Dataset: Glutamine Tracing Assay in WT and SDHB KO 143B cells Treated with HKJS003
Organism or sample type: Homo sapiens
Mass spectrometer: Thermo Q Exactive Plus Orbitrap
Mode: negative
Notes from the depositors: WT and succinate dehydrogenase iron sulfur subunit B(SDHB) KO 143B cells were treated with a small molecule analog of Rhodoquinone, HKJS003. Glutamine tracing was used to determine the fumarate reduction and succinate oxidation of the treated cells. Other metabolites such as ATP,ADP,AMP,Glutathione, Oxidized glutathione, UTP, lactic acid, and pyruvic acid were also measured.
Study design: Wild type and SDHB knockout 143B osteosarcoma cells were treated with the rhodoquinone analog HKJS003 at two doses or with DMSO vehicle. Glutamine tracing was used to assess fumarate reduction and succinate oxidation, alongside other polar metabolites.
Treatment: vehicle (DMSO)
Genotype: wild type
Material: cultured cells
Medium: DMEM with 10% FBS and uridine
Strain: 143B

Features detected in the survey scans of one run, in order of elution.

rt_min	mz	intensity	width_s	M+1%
3.32	167.045	8.6e4	17	-
3.32	148.070	8.5e4	10	-
3.32	139.062	8.5e4	19	-
3.32	189.089	8.1e4	10	-
3.32	164.065	8.0e4	22	-
3.32	92.013	7.7e4	10	-
3.32	154.025	7.4e4	7	-
3.32	215.068	7.1e4	7	-
3.32	164.057	6.6e4	9	-
3.32	149.071	6.2e4	10	-
3.32	145.059	5.8e4	6	-
3.32	140.071	5.7e4	6	-
3.35	158.035	2.1e5	12	-
3.35	154.061	1.3e5	17	-
3.35	133.944	8.7e4	65	-
3.35	119.043	8.5e4	22	-
3.35	207.012	8.4e4	12	-
3.35	146.046	8.1e4	9	-
3.35	192.088	8.0e4	6	-
3.35	155.070	7.7e4	14	-
3.35	176.065	7.3e4	10	-
3.35	124.059	6.8e4	6	-
3.35	156.066	6.5e4	9	-
3.35	156.041	6.1e4	6	-
3.35	97.028	6.0e4	10	-
3.37	176.038	2.5e5	20	-
3.37	95.060	1.1e5	81	-
3.40	76.987	2.6e5	12	-
3.40	123.030	1.6e5	17	-
3.40	236.096	1.6e5	144	-
3.40	131.043	1.5e5	10	-
3.40	73.016	1.4e5	41	-
3.40	94.040	1.3e5	22	-
3.40	106.044	1.2e5	9	-
3.40	160.070	1.0e5	10	-
3.40	197.057	9.0e4	6	-
3.40	180.041	8.9e4	26	-
3.40	119.048	7.8e4	10	-
3.40	151.039	7.5e4	7	-
3.40	174.041	7.4e4	10	-
